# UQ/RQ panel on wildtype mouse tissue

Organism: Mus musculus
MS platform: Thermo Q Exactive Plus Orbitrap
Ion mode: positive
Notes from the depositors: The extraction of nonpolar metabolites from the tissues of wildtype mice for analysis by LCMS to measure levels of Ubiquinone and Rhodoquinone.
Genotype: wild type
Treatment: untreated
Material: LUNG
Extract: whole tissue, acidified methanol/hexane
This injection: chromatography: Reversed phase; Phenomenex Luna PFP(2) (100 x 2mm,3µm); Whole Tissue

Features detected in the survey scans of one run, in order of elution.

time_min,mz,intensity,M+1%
7.23,688.529,1.6e4,-
7.24,677.474,2.5e4,-
7.24,647.474,2.2e4,-
7.24,943.718,1.7e4,81
7.24,727.459,1.6e4,-
7.24,705.510,1.6e4,-
7.24,753.513,1.5e4,-
7.25,905.641,3.0e4,-
7.25,941.731,2.6e4,-
7.25,902.844,2.3e4,-
7.25,953.710,1.7e4,-
7.25,843.682,1.6e4,-
7.25,842.675,1.5e4,-
7.25,673.487,1.5e4,-
7.25,901.685,1.5e4,-
7.29,903.844,2.2e4,-
7.30,635.464,1.7e4,-
7.31,918.701,2.3e4,-
7.31,820.608,1.5e4,-
7.31,949.763,1.5e4,72
7.32,902.834,4.0e4,-
7.32,605.526,2.1e4,-
7.32,942.754,1.9e4,-
7.32,701.397,1.8e4,-
7.32,814.659,1.7e4,-
7.32,693.456,1.5e4,-
7.33,652.447,2.5e4,-
7.33,638.608,2.0e4,28
7.33,653.454,1.8e4,-
7.33,842.690,1.6e4,-
7.33,614.492,1.6e4,-
7.33,965.723,1.6e4,-
7.34,679.478,3.1e4,-
7.34,621.437,3.1e4,-
7.34,914.735,2.8e4,-
7.34,752.511,2.8e4,-
7.34,905.650,2.8e4,-
7.34,651.452,2.3e4,-
7.34,814.645,1.8e4,60
7.34,872.740,1.8e4,-
7.34,787.587,1.7e4,-
7.34,843.699,1.7e4,-
7.34,675.499,1.6e4,-
7.34,932.686,1.5e4,-
7.34,792.543,1.5e4,-
7.35,731.422,1.8e4,-
7.35,760.577,1.6e4,-
7.35,967.677,1.6e4,-
7.36,688.520,1.8e4,-
7.37,817.445,3.5e4,-
7.37,619.430,2.5e4,-
7.37,731.408,1.9e4,-
7.37,793.565,1.7e4,-
7.37,953.719,1.6e4,58
7.37,966.743,1.6e4,-
7.38,858.670,2.6e4,-
7.39,941.727,2.6e4,-
7.40,872.728,4.2e4,-
7.40,915.708,2.6e4,-
7.40,658.517,1.5e4,-
7.41,855.761,4.2e4,46
7.43,850.796,2.4e4,-
7.44,666.460,1.5e4,-
7.45,905.641,2.6e4,-
7.45,925.742,2.2e4,-
7.46,817.471,3.7e4,44
7.46,863.616,3.4e4,-
7.46,610.597,3.2e4,-
7.46,775.572,3.0e4,-
7.46,655.381,2.8e4,-
7.46,865.678,2.5e4,-
7.46,841.678,2.5e4,-
7.46,699.398,2.5e4,-
7.46,693.464,2.3e4,39
7.46,889.657,2.3e4,-
7.46,813.615,2.2e4,-
7.46,840.670,2.1e4,-
7.46,943.719,2.0e4,62
7.46,845.610,2.0e4,-
7.46,846.622,1.8e4,69
7.46,839.652,1.8e4,-
7.46,926.698,1.8e4,-
7.46,785.575,1.7e4,-
7.46,707.475,1.6e4,-
7.46,820.604,1.6e4,-
7.46,817.596,1.6e4,-
7.46,873.727,1.6e4,-
7.46,866.696,1.5e4,-
7.46,646.759,1.5e4,-
7.47,793.557,1.6e4,-
7.47,662.735,1.5e4,-
7.48,882.651,2.3e4,-
7.48,672.533,2.2e4,-
7.48,792.561,1.8e4,-
7.49,929.706,1.9e4,-
7.49,949.656,1.6e4,-
7.52,640.590,2.3e4,-
7.52,951.682,2.2e4,-
7.53,927.707,2.4e4,-
7.54,879.600,3.2e4,74
7.54,924.775,2.4e4,-
7.54,810.548,1.7e4,-
7.54,753.497,1.6e4,-
7.54,843.682,1.6e4,-
7.54,611.599,1.6e4,-
7.54,759.569,1.5e4,-
7.55,638.605,2.7e4,-
7.55,716.554,1.5e4,-
7.57,688.525,2.1e4,-
7.57,658.511,1.8e4,-
7.57,639.616,1.5e4,-
7.61,750.526,1.8e4,-
7.62,881.635,2.6e4,-
7.62,872.747,1.7e4,-
7.65,770.609,1.5e4,-
7.66,610.611,2.3e4,-
7.67,840.675,1.8e4,-
7.67,929.692,1.6e4,-
7.70,898.753,3.4e4,-
7.70,914.737,2.4e4,-
7.70,859.696,1.7e4,-
7.70,926.698,1.7e4,-
7.70,811.565,1.5e4,-
7.73,882.665,2.9e4,-
7.73,934.695,2.6e4,-
7.73,605.414,2.6e4,-
7.73,925.695,2.4e4,-
7.73,605.527,2.3e4,20
7.73,866.690,2.1e4,-
7.73,906.655,2.0e4,-
7.73,787.590,1.8e4,-
7.73,687.402,1.8e4,-
7.73,751.522,1.7e4,-
7.73,626.408,1.7e4,-
7.73,967.652,1.6e4,-
7.73,792.555,1.6e4,-
7.73,796.541,1.6e4,-
7.73,731.545,1.5e4,-
7.74,621.435,3.1e4,-
7.74,774.433,2.1e4,-
7.74,817.595,1.8e4,-
7.75,864.625,1.8e4,-
7.75,817.611,1.5e4,-
7.76,757.448,1.5e4,-
7.78,793.568,1.7e4,-
7.79,747.524,1.8e4,-
7.79,829.624,1.5e4,-
7.80,610.598,3.2e4,-
7.80,841.682,3.0e4,-
7.80,861.611,2.5e4,42
7.80,951.684,2.5e4,-
7.80,899.740,2.4e4,-
7.80,941.719,2.4e4,-
7.80,929.708,2.0e4,-
7.80,814.655,1.8e4,-
7.80,723.506,1.8e4,-
7.80,952.702,1.5e4,-
7.80,902.682,1.5e4,-
7.80,872.744,1.5e4,-
7.81,967.676,1.6e4,-
7.84,677.485,1.8e4,-
7.84,839.643,1.6e4,-
7.85,925.695,2.4e4,-
7.85,753.510,1.4e4,-
7.86,635.462,1.8e4,-
7.87,638.604,2.4e4,-
7.90,951.686,2.1e4,-
7.90,926.714,1.7e4,-
7.91,619.437,1.7e4,-
7.93,842.677,2.1e4,-
7.93,953.716,1.6e4,-
7.93,817.608,1.5e4,-
7.94,899.709,1.9e4,-
7.94,901.688,1.7e4,-
7.96,879.609,3.4e4,-
7.96,863.611,3.0e4,-
7.96,934.696,2.4e4,-
7.96,799.566,1.9e4,-
7.96,699.407,1.8e4,37
7.96,792.550,1.8e4,-
7.96,967.654,1.8e4,-
7.96,723.497,1.8e4,-
7.96,856.653,1.7e4,-
7.96,813.623,1.6e4,-
7.97,927.704,2.4e4,-
7.99,774.448,2.4e4,-
7.99,744.573,1.5e4,-
8.00,928.189,2.3e4,93
8.01,723.504,1.6e4,-
8.01,951.658,1.6e4,-
8.02,861.617,2.5e4,-
8.02,927.189,2.4e4,-
8.02,940.749,2.2e4,-
8.02,928.701,2.1e4,-
8.02,677.474,2.1e4,-
8.02,836.575,2.0e4,-
8.02,687.384,2.0e4,-
8.02,837.575,1.9e4,-
8.02,814.653,1.9e4,-
8.02,748.541,1.8e4,-
8.02,840.667,1.7e4,-
8.02,785.585,1.7e4,-
8.02,800.575,1.6e4,-
8.02,707.486,1.6e4,-
8.02,716.554,1.5e4,-
8.02,859.674,1.5e4,-
8.02,731.542,1.5e4,-
8.02,701.400,2.3e4,-
8.02,787.586,1.6e4,-
8.02,944.719,1.6e4,-
8.03,813.604,1.7e4,-
8.03,839.644,1.7e4,-
8.03,926.722,1.5e4,-
8.03,796.520,1.6e4,-
8.03,638.606,2.3e4,-
8.03,639.416,1.7e4,-
8.03,677.484,1.9e4,-
8.03,614.488,1.8e4,-
8.04,910.262,2.2e4,-
8.04,699.399,1.9e4,-
8.04,701.396,1.8e4,-
8.04,967.651,1.6e4,-
8.04,879.609,2.6e4,71
8.04,788.603,1.7e4,-
8.04,811.570,1.5e4,-
8.05,774.434,2.3e4,-
8.05,817.596,1.5e4,-
8.05,845.614,1.7e4,-
8.05,914.737,2.8e4,-
8.06,619.431,2.2e4,-
8.06,677.474,2.1e4,-
8.06,945.724,1.8e4,-
8.06,929.689,1.8e4,-
8.06,839.651,1.7e4,-
8.06,927.715,2.5e4,-
8.06,747.524,1.9e4,-
8.06,929.708,1.8e4,-
8.06,813.624,1.8e4,-
8.06,953.725,1.7e4,-
8.06,871.726,2.8e4,-
8.06,887.706,2.4e4,-
8.06,693.459,2.0e4,-
8.06,701.401,2.0e4,-
8.06,949.673,1.8e4,-
8.06,760.576,1.5e4,-
8.06,731.424,1.5e4,-
8.07,621.433,3.1e4,-
8.07,843.695,1.6e4,-
8.07,675.505,1.6e4,-
8.07,905.640,2.6e4,-
8.07,949.657,2.2e4,-
8.07,802.596,2.2e4,-
8.07,638.602,1.8e4,-
8.07,906.660,1.8e4,-
8.07,770.612,1.8e4,-
8.07,880.596,1.6e4,-
8.07,799.575,2.0e4,-
8.07,837.576,1.8e4,-
8.07,862.606,1.5e4,-
8.07,925.753,3.1e4,-
8.07,967.652,1.7e4,-
8.07,723.509,1.6e4,-
8.07,666.635,1.6e4,-
8.07,731.541,1.5e4,-
8.07,830.645,1.5e4,-
8.08,610.600,3.1e4,-
8.08,836.574,1.9e4,-
8.08,928.708,2.1e4,-
8.08,813.613,1.7e4,-
8.08,906.646,1.7e4,-
8.08,707.474,1.6e4,-
8.08,842.692,1.6e4,-
8.08,872.745,1.5e4,-
8.08,941.736,1.9e4,-
8.08,693.457,1.7e4,-
8.08,846.621,1.6e4,-
8.09,814.647,1.8e4,-
8.09,951.690,1.6e4,-
8.09,774.432,2.4e4,-
8.09,926.753,2.0e4,-
8.09,701.401,1.9e4,-
8.09,840.680,1.7e4,-
8.09,817.603,1.5e4,-
8.09,880.605,1.8e4,-
8.09,635.458,1.9e4,-
8.09,945.717,1.5e4,-
8.10,889.655,2.1e4,-
8.10,661.500,1.5e4,-
8.10,887.714,2.2e4,-
8.11,621.431,2.5e4,-
8.11,899.716,2.0e4,-
8.11,732.553,1.9e4,-
8.11,792.553,1.9e4,-
8.11,785.590,1.5e4,-
8.11,915.708,2.5e4,-
8.11,941.730,2.3e4,55
8.11,880.604,2.0e4,-
8.11,626.402,1.9e4,-
8.11,793.565,1.9e4,-
8.11,929.695,1.7e4,67
8.11,967.680,1.6e4,-
8.11,829.622,1.5e4,-
8.11,925.775,2.7e4,-
8.11,679.479,2.7e4,-
8.11,951.673,2.6e4,-
8.11,841.684,2.4e4,-
8.11,855.644,2.2e4,-
8.11,750.524,1.9e4,-
8.11,677.481,1.9e4,-
8.11,813.622,1.5e4,-
8.12,953.721,2.2e4,-
8.12,658.513,1.8e4,-
8.12,635.465,1.8e4,-
8.12,777.571,1.5e4,-
8.12,924.772,1.9e4,-
8.12,840.667,1.4e4,-
8.12,814.652,1.5e4,-
8.13,672.529,1.8e4,-
8.13,688.526,2.0e4,-
8.13,760.580,1.7e4,-
8.13,778.565,1.6e4,-
8.13,681.492,3.0e4,-
8.14,801.600,2.1e4,-
8.14,899.751,2.1e4,-
8.14,931.682,3.1e4,-
8.14,621.438,2.7e4,-
8.14,857.665,2.6e4,-
8.14,928.715,2.4e4,-
8.14,814.646,2.3e4,-
8.14,861.618,2.3e4,-
8.14,927.708,2.0e4,-
8.14,898.763,1.9e4,-
8.14,701.399,1.9e4,-
8.14,731.410,1.9e4,-
8.14,707.482,1.8e4,-
8.14,842.691,1.7e4,-
8.14,813.617,1.7e4,-
8.14,785.575,1.6e4,-
8.14,963.727,1.5e4,-
8.14,610.601,2.9e4,-
8.14,649.441,2.6e4,46
8.14,699.405,2.1e4,-
8.14,880.604,1.9e4,-
8.14,951.689,1.6e4,-
8.14,799.576,2.2e4,-
8.14,926.771,2.0e4,-
8.14,693.459,1.8e4,-
8.14,787.587,1.8e4,-
8.15,778.578,1.6e4,-
8.15,924.749,1.7e4,-
8.15,926.740,1.6e4,-
8.15,843.685,1.5e4,-
8.15,731.425,1.5e4,-
8.16,774.449,2.3e4,-
8.16,837.579,1.5e4,-
8.16,610.609,2.7e4,-
8.16,928.725,1.6e4,-
8.16,839.646,1.5e4,-
8.16,899.733,1.8e4,-
8.16,814.658,1.5e4,-
8.17,687.385,1.7e4,-
8.17,811.563,1.5e4,-
8.17,793.558,1.5e4,-
8.17,880.616,1.6e4,-
8.17,905.652,2.2e4,64
8.17,865.669,1.7e4,-
8.17,923.777,2.8e4,82
8.17,610.600,2.8e4,-
8.17,889.651,1.8e4,-
8.17,840.667,1.8e4,-
8.17,693.460,1.7e4,-
8.17,836.581,1.5e4,-
8.18,940.746,2.1e4,-
8.18,633.458,1.5e4,-
8.18,801.594,2.4e4,-
8.18,638.606,2.3e4,-
8.18,899.752,2.1e4,-
8.18,941.718,2.0e4,-
8.18,943.711,1.6e4,-
8.18,902.695,1.6e4,-
8.18,945.721,1.5e4,-
8.18,796.543,1.5e4,-
8.18,810.560,1.5e4,-
8.19,642.511,1.6e4,-
8.19,723.503,1.7e4,49
8.20,639.423,1.6e4,-
8.20,796.525,1.8e4,-
8.20,699.400,1.7e4,-
8.20,677.480,1.7e4,-
8.20,610.610,2.7e4,-
8.20,693.464,2.1e4,-
8.20,701.407,2.0e4,-
8.20,840.677,1.9e4,-
8.21,934.709,1.9e4,-
8.21,925.739,2.1e4,-
8.21,793.568,1.5e4,-
8.21,605.531,2.1e4,-
8.21,929.707,1.7e4,-
8.21,757.587,1.5e4,-
8.22,861.617,1.8e4,-
